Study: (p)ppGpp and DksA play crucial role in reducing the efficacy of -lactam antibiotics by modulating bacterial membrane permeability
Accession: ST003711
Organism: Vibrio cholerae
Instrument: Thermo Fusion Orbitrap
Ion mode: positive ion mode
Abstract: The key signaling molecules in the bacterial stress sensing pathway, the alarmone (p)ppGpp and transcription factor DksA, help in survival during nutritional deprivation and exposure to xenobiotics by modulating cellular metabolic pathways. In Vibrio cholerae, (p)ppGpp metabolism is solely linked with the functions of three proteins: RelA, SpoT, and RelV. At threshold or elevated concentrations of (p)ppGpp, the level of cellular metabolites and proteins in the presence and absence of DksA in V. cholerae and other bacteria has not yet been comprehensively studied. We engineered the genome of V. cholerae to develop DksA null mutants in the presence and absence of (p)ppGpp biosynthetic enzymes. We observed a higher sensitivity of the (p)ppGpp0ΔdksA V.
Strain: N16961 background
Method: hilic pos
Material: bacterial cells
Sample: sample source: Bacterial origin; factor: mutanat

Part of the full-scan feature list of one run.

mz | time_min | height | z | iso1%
294.7899 | 20.15 | 5.5e3 | - | -
300.7534 | 20.18 | 1.2e4 | - | -
350.7643 | 20.18 | 7.2e3 | - | -
484.6530 | 20.18 | 7.1e3 | - | -
352.7619 | 20.18 | 5.1e3 | - | -
115.0503 | 20.18 | 5.1e3 | - | -
215.2231 | 20.18 | 4.9e3 | - | -
400.6705 | 20.21 | 1.1e4 | - | -
360.7093 | 20.21 | 6.2e3 | - | -
658.5416 | 20.21 | 5.0e3 | - | -
476.6005 | 20.21 | 4.5e3 | - | -
221.1107 | 20.24 | 2.2e4 | - | -
286.7766 | 20.24 | 7.7e3 | - | -
412.3211 | 20.24 | 5.9e3 | - | -
292.7926 | 20.24 | 5.8e3 | - | -
487.2189 | 20.24 | 5.2e3 | - | -
434.7466 | 20.24 | 4.7e3 | - | -
698.2551 | 20.24 | 4.4e3 | - | -
160.9014 | 20.27 | 5.5e4 | - | -
304.2999 | 20.27 | 1.3e4 | - | -
358.7121 | 20.27 | 5.9e3 | - | -
123.0917 | 20.27 | 5.9e3 | - | -
410.7204 | 20.27 | 5.6e3 | - | -
169.0374 | 20.27 | 4.8e3 | - | -
302.7507 | 20.30 | 1.7e4 | - | -
368.7224 | 20.30 | 6.6e3 | - | -
649.4807 | 20.30 | 5.5e3 | - | -
460.6265 | 20.30 | 5.4e3 | - | -
219.1744 | 20.30 | 4.7e3 | - | -
758.2219 | 20.33 | 2.6e4 | 1 | 64
318.7248 | 20.33 | 1.6e4 | - | -
244.2635 | 20.33 | 7.2e3 | - | -
354.2259 | 20.33 | 4.9e3 | - | -
376.7880 | 20.33 | 4.4e3 | - | -
473.2649 | 20.36 | 1.0e4 | - | -
656.5825 | 20.36 | 9.1e3 | 1 | 54
542.6116 | 20.36 | 5.7e3 | - | -
558.5854 | 20.36 | 5.2e3 | - | -
566.9226 | 20.36 | 5.1e3 | - | -
424.6969 | 20.36 | 4.9e3 | - | -
